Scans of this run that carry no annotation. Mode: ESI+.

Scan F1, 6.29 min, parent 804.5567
<pre>
1. 86.050;7%
2. 146.946;74%
3. 152.024;5%
4. 164.961;6%
5. 195.059;34%
6. 465.234;7%
7. 599.502;34%
8. 600.507;16%
9. 601.523;6%
10. 621.485;90%
11. 622.490;43%
12. 623.496;14%
13. 745.485;66%
14. 746.485;26%
15. 747.506;9%
16. 748.486;7%
17. 802.529;6%
18. 804.560;100%
</pre>

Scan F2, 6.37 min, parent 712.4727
<pre>
1. 184.861;1%
2. 195.058;3%
3. 238.106;1%
4. 629.384;2%
5. 631.405;1%
6. 653.426;1%
7. 655.400;1%
8. 668.477;4%
9. 669.492;2%
10. 670.403;1%
11. 670.478;1%
12. 671.413;1%
13. 672.423;1%
14. 709.147;1%
15. 709.393;1%
16. 709.445;2%
17. 710.448;2%
18. 712.471;100%
</pre>

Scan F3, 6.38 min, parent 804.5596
<pre>
1. 86.048;10%
2. 146.945;94%
3. 164.959;12%
4. 195.058;58%
5. 524.300;8%
6. 599.500;41%
7. 600.505;23%
8. 601.511;12%
9. 621.485;96%
10. 622.488;33%
11. 623.499;12%
12. 745.485;93%
13. 746.484;33%
14. 747.484;12%
15. 748.505;8%
16. 801.496;7%
17. 802.478;7%
18. 804.558;100%
</pre>

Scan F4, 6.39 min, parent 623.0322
<pre>
1. 125.952;7%
2. 184.858;7%
3. 265.099;6%
4. 311.140;7%
5. 331.942;12%
6. 353.937;6%
7. 393.963;12%
8. 413.976;9%
9. 415.961;11%
10. 455.983;18%
11. 475.985;16%
12. 477.983;24%
13. 540.002;80%
14. 541.013;10%
15. 558.012;29%
16. 580.434;67%
17. 581.442;14%
18. 623.034;100%
</pre>

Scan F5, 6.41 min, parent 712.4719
<pre>
1. 161.023;2%
2. 195.057;4%
3. 280.099;1%
4. 394.208;1%
5. 412.219;2%
6. 440.213;2%
7. 458.224;2%
8. 608.417;1%
9. 629.376;5%
10. 630.375;1%
11. 668.479;5%
12. 669.483;3%
13. 670.406;6%
14. 671.414;2%
15. 709.390;1%
16. 709.536;1%
17. 710.457;1%
18. 712.473;100%
</pre>

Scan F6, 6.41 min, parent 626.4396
<pre>
1. 184.859;4%
2. 218.052;4%
3. 308.182;5%
4. 309.181;3%
5. 326.198;3%
6. 368.172;5%
7. 541.010;3%
8. 580.435;85%
9. 581.439;34%
10. 582.445;6%
11. 622.029;4%
12. 623.032;34%
13. 624.034;5%
14. 626.442;100%
</pre>

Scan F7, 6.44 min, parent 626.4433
<pre>
1. 123.003;5%
2. 184.857;10%
3. 186.964;5%
4. 195.059;14%
5. 218.054;5%
6. 308.183;9%
7. 352.181;6%
8. 541.009;10%
9. 558.020;5%
10. 580.432;53%
11. 581.433;18%
12. 582.456;6%
13. 622.033;5%
14. 623.031;100%
15. 623.380;8%
16. 624.027;21%
17. 624.434;5%
18. 626.446;56%
</pre>

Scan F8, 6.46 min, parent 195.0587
<pre>
1. 83.011;6%
2. 108.996;4%
3. 110.028;23%
4. 123.002;14%
5. 138.028;100%
6. 139.031;6%
7. 195.059;31%
</pre>

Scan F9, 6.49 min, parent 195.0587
<pre>
1. 83.011;6%
2. 108.996;4%
3. 110.028;22%
4. 123.002;15%
5. 138.028;100%
6. 139.032;6%
7. 195.058;29%
</pre>

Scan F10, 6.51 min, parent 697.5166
<pre>
1. 84.032;10%
2. 171.089;3%
3. 184.861;7%
4. 195.059;6%
5. 223.071;2%
6. 405.237;2%
7. 422.221;4%
8. 568.433;3%
9. 570.460;2%
10. 615.406;5%
11. 634.486;5%
12. 662.490;2%
13. 679.507;40%
14. 680.500;24%
15. 681.506;9%
16. 694.435;4%
17. 695.456;4%
18. 697.521;100%
</pre>

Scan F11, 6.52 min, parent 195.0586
<pre>
1. 83.011;7%
2. 108.996;4%
3. 110.028;25%
4. 123.002;14%
5. 138.028;100%
6. 139.031;7%
7. 195.059;30%
</pre>

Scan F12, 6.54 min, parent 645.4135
<pre>
1. 176.038;1%
2. 195.060;1%
3. 223.068;1%
4. 234.128;1%
5. 320.131;1%
6. 493.371;2%
7. 494.373;1%
8. 507.354;1%
9. 519.264;1%
10. 586.393;1%
11. 596.458;2%
12. 642.431;2%
13. 642.915;1%
14. 643.387;1%
15. 643.429;1%
16. 643.488;1%
17. 643.620;1%
18. 645.414;100%
</pre>

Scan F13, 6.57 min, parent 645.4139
<pre>
1. 586.405;1%
2. 642.429;1%
3. 642.925;1%
4. 643.435;1%
5. 643.498;1%
6. 645.414;100%
</pre>

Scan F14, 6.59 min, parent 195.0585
<pre>
1. 83.011;6%
2. 108.996;4%
3. 110.028;23%
4. 123.002;15%
5. 138.028;100%
6. 139.032;7%
7. 195.059;30%
</pre>

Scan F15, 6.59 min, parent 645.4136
<pre>
1. 195.062;1%
2. 234.128;1%
3. 478.312;1%
4. 586.407;1%
5. 587.407;1%
6. 642.428;3%
7. 642.930;1%
8. 643.432;1%
9. 645.413;100%
</pre>

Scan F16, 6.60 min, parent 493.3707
<pre>
1. 104.948;3%
2. 160.041;7%
3. 184.859;12%
4. 195.060;7%
5. 221.090;3%
6. 237.086;3%
7. 327.224;2%
8. 329.239;4%
9. 330.229;3%
10. 441.210;2%
11. 450.364;4%
12. 478.370;3%
13. 491.289;3%
14. 491.350;2%
15. 493.371;100%
</pre>

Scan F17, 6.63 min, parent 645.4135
<pre>
1. 184.866;2%
2. 195.059;5%
3. 216.106;2%
4. 251.116;2%
5. 298.145;2%
6. 337.093;2%
7. 346.773;2%
8. 365.155;2%
9. 414.272;2%
10. 474.275;2%
11. 478.317;2%
12. 585.395;2%
13. 586.401;4%
14. 587.411;4%
15. 642.429;16%
16. 642.928;9%
17. 643.428;7%
18. 645.413;100%
</pre>

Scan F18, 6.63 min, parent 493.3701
<pre>
1. 134.961;5%
2. 160.041;13%
3. 181.048;7%
4. 184.859;16%
5. 185.857;5%
6. 193.052;6%
7. 195.060;21%
8. 266.876;5%
9. 478.363;6%
10. 491.282;6%
11. 493.373;100%
</pre>

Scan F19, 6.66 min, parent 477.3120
<pre>
1. 90.044;4%
2. 125.018;7%
3. 153.019;39%
4. 171.034;53%
5. 184.858;12%
6. 305.151;11%
7. 362.220;6%
8. 365.180;22%
9. 417.285;10%
10. 418.293;11%
11. 474.350;14%
12. 475.334;9%
13. 475.413;6%
14. 477.313;100%
</pre>

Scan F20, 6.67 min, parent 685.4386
<pre>
1. 184.856;2%
2. 195.058;3%
3. 341.190;10%
4. 342.197;2%
5. 392.229;1%
6. 519.260;3%
7. 520.265;2%
8. 622.409;3%
9. 628.504;1%
10. 665.454;1%
11. 682.406;1%
12. 682.484;1%
13. 683.365;2%
14. 683.477;2%
15. 683.528;2%
16. 685.438;100%
</pre>

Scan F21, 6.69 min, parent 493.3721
<pre>
1. 134.967;4%
2. 160.043;6%
3. 182.085;4%
4. 184.858;9%
5. 195.060;10%
6. 266.874;5%
7. 361.180;9%
8. 413.256;20%
9. 433.249;6%
10. 491.293;4%
11. 491.341;5%
12. 493.373;100%
</pre>

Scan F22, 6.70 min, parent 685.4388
<pre>
1. 176.987;2%
2. 253.139;2%
3. 341.191;12%
4. 342.205;2%
5. 413.266;1%
6. 519.258;5%
7. 520.263;2%
8. 600.432;2%
9. 607.382;1%
10. 622.413;3%
11. 682.430;2%
12. 683.451;3%
13. 683.527;2%
14. 685.439;100%
</pre>

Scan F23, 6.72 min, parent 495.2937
<pre>
1. 110.018;2%
2. 160.043;3%
3. 184.860;4%
4. 195.058;4%
5. 196.061;2%
6. 258.068;2%
7. 413.255;3%
8. 493.267;3%
9. 493.372;16%
10. 495.295;100%
</pre>

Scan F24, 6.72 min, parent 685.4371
<pre>
1. 210.111;1%
2. 246.089;1%
3. 341.196;1%
4. 342.206;1%
5. 508.389;1%
6. 519.253;4%
7. 547.358;1%
8. 600.429;6%
9. 607.404;1%
10. 621.412;3%
11. 622.413;5%
12. 682.424;1%
13. 682.463;2%
14. 683.398;2%
15. 683.439;2%
16. 685.437;100%
</pre>

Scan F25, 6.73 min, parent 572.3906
<pre>
1. 145.026;7%
2. 195.055;6%
3. 202.097;6%
4. 220.109;4%
5. 230.094;3%
6. 248.104;15%
7. 249.107;4%
8. 266.117;18%
9. 267.124;4%
10. 348.127;8%
11. 400.234;13%
12. 460.259;26%
13. 461.268;4%
14. 512.368;14%
15. 513.373;6%
16. 569.438;4%
17. 570.452;7%
18. 572.391;100%
</pre>

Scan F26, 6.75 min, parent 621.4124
<pre>
1. 185.865;1%
2. 195.058;1%
3. 331.938;2%
4. 333.939;1%
5. 351.943;1%
6. 393.965;1%
7. 395.956;1%
8. 413.966;1%
9. 415.964;1%
10. 455.978;1%
11. 475.982;1%
12. 477.981;4%
13. 540.003;10%
14. 540.991;1%
15. 558.016;3%
16. 618.411;1%
17. 619.407;2%
18. 621.413;100%
</pre>

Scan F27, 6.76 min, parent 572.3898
<pre>
1. 95.997;10%
2. 145.029;15%
3. 181.064;7%
4. 184.859;9%
5. 195.063;9%
6. 202.097;15%
7. 248.100;16%
8. 266.119;12%
9. 267.117;5%
10. 277.137;6%
11. 296.173;6%
12. 400.238;12%
13. 460.258;14%
14. 461.262;7%
15. 512.368;19%
16. 569.438;12%
17. 570.453;41%
18. 572.390;100%
</pre>

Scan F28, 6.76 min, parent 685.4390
<pre>
1. 195.036;1%
2. 195.056;2%
3. 249.094;1%
4. 519.256;7%
5. 600.439;2%
6. 608.462;2%
7. 622.412;2%
8. 639.515;1%
9. 652.459;1%
10. 654.472;1%
11. 683.316;2%
12. 683.450;4%
13. 683.557;2%
14. 685.439;100%
</pre>

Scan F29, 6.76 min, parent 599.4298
<pre>
1. 133.064;11%
2. 143.051;10%
3. 145.065;22%
4. 147.043;13%
5. 161.026;29%
6. 237.101;14%
7. 239.211;12%
8. 247.128;11%
9. 251.090;8%
10. 265.101;36%
11. 265.137;58%
12. 283.153;10%
13. 293.135;100%
14. 294.138;24%
15. 311.147;40%
16. 312.151;12%
17. 519.260;40%
18. 520.260;13%
</pre>

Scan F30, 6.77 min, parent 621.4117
<pre>
1. 184.858;1%
2. 331.936;1%
3. 351.948;1%
4. 393.957;1%
5. 413.968;1%
6. 415.962;1%
7. 455.976;1%
8. 475.985;1%
9. 477.982;2%
10. 540.005;6%
11. 541.007;1%
12. 558.012;2%
13. 618.423;1%
14. 618.487;1%
15. 619.419;1%
16. 621.413;100%
</pre>

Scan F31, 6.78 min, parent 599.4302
<pre>
1. 145.064;15%
2. 147.009;10%
3. 147.043;10%
4. 161.025;19%
5. 239.213;15%
6. 247.124;8%
7. 251.083;10%
8. 265.102;37%
9. 265.137;46%
10. 266.142;11%
11. 283.150;10%
12. 293.135;100%
13. 294.139;23%
14. 311.147;50%
15. 312.151;12%
16. 519.257;19%
17. 520.265;8%
18. 599.437;8%
</pre>

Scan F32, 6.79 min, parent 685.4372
<pre>
1. 90.043;2%
2. 195.060;3%
3. 209.054;2%
4. 341.193;2%
5. 519.264;3%
6. 638.513;2%
7. 639.519;1%
8. 682.531;2%
9. 683.351;1%
10. 683.423;2%
11. 683.500;4%
12. 685.436;100%
</pre>

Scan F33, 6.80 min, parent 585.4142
<pre>
1. 121.022;26%
2. 145.029;31%
3. 146.072;34%
4. 148.015;23%
5. 162.035;24%
6. 195.058;36%
7. 197.065;26%
8. 239.118;30%
9. 251.119;22%
10. 265.133;22%
11. 277.138;20%
12. 294.144;32%
13. 295.148;38%
14. 482.369;43%
15. 550.399;37%
16. 568.409;100%
17. 569.406;34%
18. 585.407;31%
</pre>

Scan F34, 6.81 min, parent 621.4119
<pre>
1. 293.135;1%
2. 311.143;1%
3. 331.936;1%
4. 351.950;1%
5. 393.957;1%
6. 413.971;1%
7. 415.961;1%
8. 455.981;1%
9. 475.989;1%
10. 477.979;1%
11. 540.004;5%
12. 558.015;2%
13. 618.469;1%
14. 619.426;1%
15. 621.413;100%
</pre>

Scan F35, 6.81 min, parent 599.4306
<pre>
1. 131.048;9%
2. 133.062;7%
3. 143.049;8%
4. 145.064;27%
5. 147.045;14%
6. 161.024;21%
7. 239.212;9%
8. 265.100;37%
9. 265.137;51%
10. 266.139;8%
11. 283.150;13%
12. 293.135;100%
13. 294.139;25%
14. 311.146;37%
15. 312.149;12%
16. 519.257;32%
17. 520.263;7%
18. 597.447;10%
</pre>

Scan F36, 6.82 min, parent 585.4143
<pre>
1. 104.946;38%
2. 131.048;34%
3. 145.028;54%
4. 145.062;33%
5. 161.026;38%
6. 184.858;50%
7. 195.056;100%
8. 239.121;50%
9. 251.116;41%
10. 253.098;32%
11. 253.137;35%
12. 266.145;35%
13. 294.146;56%
14. 295.151;59%
15. 312.155;40%
16. 568.410;53%
17. 569.412;44%
18. 582.417;34%
</pre>

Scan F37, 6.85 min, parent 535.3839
<pre>
1. 104.949;1%
2. 123.000;1%
3. 134.969;1%
4. 184.860;2%
5. 186.965;1%
6. 195.057;2%
7. 268.975;2%
8. 282.264;3%
9. 283.274;1%
10. 337.086;1%
11. 396.363;1%
12. 473.274;1%
13. 495.297;4%
14. 532.356;1%
15. 532.853;2%
16. 533.365;1%
17. 535.382;100%
</pre>

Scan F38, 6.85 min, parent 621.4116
<pre>
1. 120.947;4%
2. 124.036;3%
3. 161.029;4%
4. 265.136;4%
5. 293.133;5%
6. 351.945;4%
7. 413.960;3%
8. 415.959;6%
9. 455.978;5%
10. 477.983;9%
11. 520.398;5%
12. 521.401;6%
13. 540.002;28%
14. 541.005;5%
15. 558.011;9%
16. 618.422;8%
17. 619.423;17%
18. 621.411;100%
</pre>

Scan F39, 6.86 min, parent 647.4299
<pre>
1. 152.033;6%
2. 160.040;6%
3. 185.861;4%
4. 195.064;4%
5. 249.085;3%
6. 284.792;3%
7. 401.291;3%
8. 402.306;3%
9. 521.402;11%
10. 522.411;7%
11. 644.372;4%
12. 644.447;7%
13. 644.530;4%
14. 644.595;4%
15. 645.427;5%
16. 645.489;14%
17. 647.429;100%
</pre>

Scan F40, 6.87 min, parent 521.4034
<pre>
1. 518.351;1%
2. 519.256;12%
3. 521.404;100%
</pre>

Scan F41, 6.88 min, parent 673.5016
<pre>
1. 173.047;1%
2. 174.999;1%
3. 176.036;1%
4. 176.981;1%
5. 195.063;1%
6. 223.065;1%
7. 335.202;1%
8. 337.220;5%
9. 338.225;2%
10. 393.250;4%
11. 394.255;2%
12. 521.405;3%
13. 522.407;2%
14. 535.381;2%
15. 593.398;1%
16. 670.483;1%
17. 671.488;8%
18. 673.503;100%
</pre>

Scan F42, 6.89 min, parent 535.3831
<pre>
1. 195.060;3%
2. 255.099;2%
3. 256.240;3%
4. 282.258;5%
5. 291.126;2%
6. 475.296;2%
7. 532.474;2%
8. 533.377;3%
9. 535.383;100%
</pre>

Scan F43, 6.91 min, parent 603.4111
<pre>
1. 110.016;5%
2. 519.260;16%
3. 520.264;5%
4. 521.403;100%
5. 522.407;36%
6. 523.413;5%
7. 543.387;37%
8. 544.393;13%
9. 545.379;3%
</pre>

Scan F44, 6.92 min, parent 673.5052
<pre>
1. 173.046;2%
2. 175.002;3%
3. 176.038;5%
4. 178.062;1%
5. 237.083;1%
6. 294.119;2%
7. 333.187;1%
8. 337.222;3%
9. 393.249;6%
10. 521.406;11%
11. 522.402;4%
12. 591.398;1%
13. 670.483;3%
14. 671.487;15%
15. 673.506;100%
</pre>

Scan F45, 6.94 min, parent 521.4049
<pre>
1. 134.963;1%
2. 184.860;1%
3. 357.261;2%
4. 519.259;43%
5. 521.406;100%
</pre>

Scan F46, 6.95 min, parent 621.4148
<pre>
1. 123.001;9%
2. 125.952;8%
3. 195.059;10%
4. 341.193;22%
5. 351.948;8%
6. 393.969;16%
7. 395.954;9%
8. 413.970;14%
9. 415.957;8%
10. 475.994;8%
11. 477.987;40%
12. 520.402;20%
13. 540.003;52%
14. 541.011;10%
15. 558.021;24%
16. 618.411;12%
17. 619.439;34%
18. 621.416;100%
</pre>

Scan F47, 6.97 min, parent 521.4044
<pre>
1. 184.858;3%
2. 195.063;2%
3. 357.264;5%
4. 519.256;63%
5. 519.400;2%
6. 521.405;100%
</pre>

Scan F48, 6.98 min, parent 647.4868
<pre>
1. 104.947;2%
2. 184.852;3%
3. 195.056;2%
4. 197.051;2%
5. 235.108;2%
6. 313.258;2%
7. 335.204;11%
8. 337.084;2%
9. 391.234;4%
10. 392.230;2%
11. 401.296;2%
12. 521.412;2%
13. 644.407;2%
14. 644.464;2%
15. 644.514;4%
16. 645.497;10%
17. 645.560;3%
18. 647.487;100%
</pre>

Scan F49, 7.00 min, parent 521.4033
<pre>
1. 184.857;7%
2. 519.257;99%
3. 521.404;100%
</pre>

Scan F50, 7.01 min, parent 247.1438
<pre>
1. 82.893;6%
2. 83.012;5%
3. 107.016;7%
4. 107.923;6%
5. 124.046;100%
6. 125.042;6%
7. 148.052;24%
8. 162.963;8%
9. 163.000;6%
10. 165.081;14%
11. 166.976;6%
12. 184.858;19%
13. 189.089;6%
</pre>

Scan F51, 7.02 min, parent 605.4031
<pre>
1. 184.857;12%
2. 189.025;6%
3. 207.039;17%
4. 225.050;37%
5. 433.249;11%
6. 490.304;6%
7. 520.259;20%
8. 521.266;7%
9. 521.404;50%
10. 522.410;22%
11. 523.412;7%
12. 543.389;16%
13. 544.390;10%
14. 545.382;17%
15. 546.383;11%
16. 602.443;19%
17. 603.442;17%
18. 605.404;100%
</pre>

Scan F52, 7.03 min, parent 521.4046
<pre>
1. 184.857;3%
2. 245.126;2%
3. 519.258;65%
4. 519.361;5%
5. 521.404;100%
</pre>

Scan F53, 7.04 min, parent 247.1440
<pre>
1. 80.899;6%
2. 104.950;5%
3. 107.923;6%
4. 124.047;100%
5. 125.052;11%
6. 148.049;10%
7. 160.984;7%
8. 162.961;7%
9. 165.080;6%
10. 184.856;13%
11. 245.109;5%
</pre>

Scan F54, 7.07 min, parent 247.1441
<pre>
1. 83.013;5%
2. 104.947;7%
3. 107.016;13%
4. 124.047;100%
5. 148.051;15%
6. 162.965;9%
7. 164.888;5%
8. 184.858;15%
</pre>

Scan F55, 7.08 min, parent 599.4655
<pre>
1. 104.950;10%
2. 120.946;9%
3. 145.027;7%
4. 184.857;19%
5. 186.965;6%
6. 266.872;6%
7. 319.210;14%
8. 519.260;88%
9. 520.262;40%
10. 521.407;58%
11. 522.408;23%
12. 543.383;33%
13. 596.381;6%
14. 596.456;46%
15. 597.292;7%
16. 597.327;9%
17. 597.451;21%
18. 599.460;100%
</pre>

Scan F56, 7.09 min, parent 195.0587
<pre>
1. 83.010;6%
2. 110.028;20%
3. 123.002;10%
4. 138.028;100%
5. 139.032;5%
6. 195.059;26%
</pre>

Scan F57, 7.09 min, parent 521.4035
<pre>
1. 184.858;6%
2. 186.965;6%
3. 519.257;100%
4. 519.361;17%
5. 521.403;57%
</pre>

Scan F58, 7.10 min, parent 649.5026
<pre>
1. 124.978;1%
2. 134.963;1%
3. 160.986;1%
4. 184.856;2%
5. 335.207;1%
6. 337.093;1%
7. 337.221;7%
8. 338.220;1%
9. 393.253;5%
10. 394.258;1%
11. 535.434;1%
12. 580.435;1%
13. 609.280;1%
14. 646.469;1%
15. 647.388;1%
16. 647.488;12%
17. 647.573;1%
18. 649.501;100%
</pre>

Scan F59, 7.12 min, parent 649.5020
<pre>
1. 107.923;1%
2. 184.855;1%
3. 223.065;1%
4. 242.822;1%
5. 284.792;1%
6. 307.183;1%
7. 313.253;1%
8. 337.089;2%
9. 337.220;7%
10. 338.230;1%
11. 393.252;4%
12. 394.256;2%
13. 537.375;1%
14. 580.428;2%
15. 646.470;1%
16. 647.371;1%
17. 647.480;9%
18. 649.503;100%
</pre>

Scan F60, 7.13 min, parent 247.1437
<pre>
1. 104.947;8%
2. 107.014;8%
3. 124.046;100%
4. 125.052;5%
5. 148.051;16%
6. 162.059;5%
7. 162.966;5%
8. 165.081;10%
9. 184.858;17%
</pre>

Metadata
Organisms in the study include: Paenibacillus peoriae KCTC 3763, Pseudomonas fluorescens
MS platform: impact HD
Extract: 50% methanol in water
Material: ground coffee culture extract
Time: day 2
Project: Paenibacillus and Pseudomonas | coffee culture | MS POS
